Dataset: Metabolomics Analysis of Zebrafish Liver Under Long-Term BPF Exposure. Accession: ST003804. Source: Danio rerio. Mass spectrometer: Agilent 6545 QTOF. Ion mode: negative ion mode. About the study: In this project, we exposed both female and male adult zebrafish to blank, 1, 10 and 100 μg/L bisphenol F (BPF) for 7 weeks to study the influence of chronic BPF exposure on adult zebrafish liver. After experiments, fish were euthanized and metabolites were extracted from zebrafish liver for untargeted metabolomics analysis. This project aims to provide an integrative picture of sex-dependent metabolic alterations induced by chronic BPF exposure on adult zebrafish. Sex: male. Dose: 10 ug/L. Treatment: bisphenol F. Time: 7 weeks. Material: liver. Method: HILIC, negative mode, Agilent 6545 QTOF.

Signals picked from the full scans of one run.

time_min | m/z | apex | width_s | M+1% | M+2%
0.20 | 491.0 | 3.1e2 | 10 | - | -
0.25 | 119.0 | 1.1e4 | 4 | - | -
0.45 | 491.0 | 3.0e2 | 11 | - | -
0.47 | 119.0 | 1.1e4 | 18 | - | -
0.47 | 246.0 | 3.3e2 | 18 | - | -
0.60 | 143.1 | 6.4e2 | 5 | - | -
0.64 | 87.0 | 5.0e2 | 5 | - | -
0.65 | 157.1 | 7.3e2 | 6 | - | -
0.65 | 97.0 | 5.1e2 | 36 | - | -
0.67 | 258.9 | 4.0e2 | 15 | - | -
0.70 | 173.0 | 1.7e3 | 16 | - | -
0.70 | 77.0 | 8.6e2 | 66 | - | -
0.70 | 336.9 | 5.6e2 | 15 | - | -
0.70 | 143.1 | 4.4e2 | 4 | - | -
0.72 | 157.1 | 5.4e2 | 4 | - | -
0.77 | 169.1 | 6.5e2 | 16 | - | -
0.77 | 83.0 | 6.4e2 | 19 | - | -
0.77 | 143.1 | 5.4e2 | 10 | - | -
0.77 | 154.9 | 3.4e2 | 10 | - | -
0.79 | 208.9 | 5.5e2 | 15 | - | -
0.82 | 116.9 | 1.4e3 | 19 | - | -
0.82 | 104.0 | 9.4e2 | 20 | - | -
0.83 | 106.0 | 6.1e2 | 6 | - | -
0.85 | 136.0 | 4.3e2 | 24 | - | -
0.87 | 115.1 | 6.7e2 | 33 | - | -
0.87 | 485.1 | 3.3e2 | 17 | - | -
0.88 | 509.3 | 1.9e4 | 5 | 24 | 5
0.88 | 499.2 | 3.7e2 | 13 | - | -
0.90 | 865.5 | 4.2e4 | 5 | 42 | 13
0.90 | 283.3 | 5.8e3 | 4 | - | -
0.90 | 489.3 | 2.2e3 | 7 | 28 | -
0.90 | 337.2 | 1.1e3 | 6 | - | -
0.90 | 309.2 | 1.1e3 | 11 | - | -
0.90 | 381.2 | 4.2e2 | 6 | - | -
0.92 | 311.2 | 2.1e4 | 6 | 13 | 3
0.92 | 325.2 | 1.7e4 | 7 | 17 | 4
0.92 | 339.2 | 1.0e4 | 6 | 17 | 4
0.92 | 473.3 | 9.3e3 | 7 | 23 | 5
0.92 | 321.2 | 7.5e3 | 6 | 17 | 5
0.92 | 265.1 | 3.2e3 | 7 | 13 | -
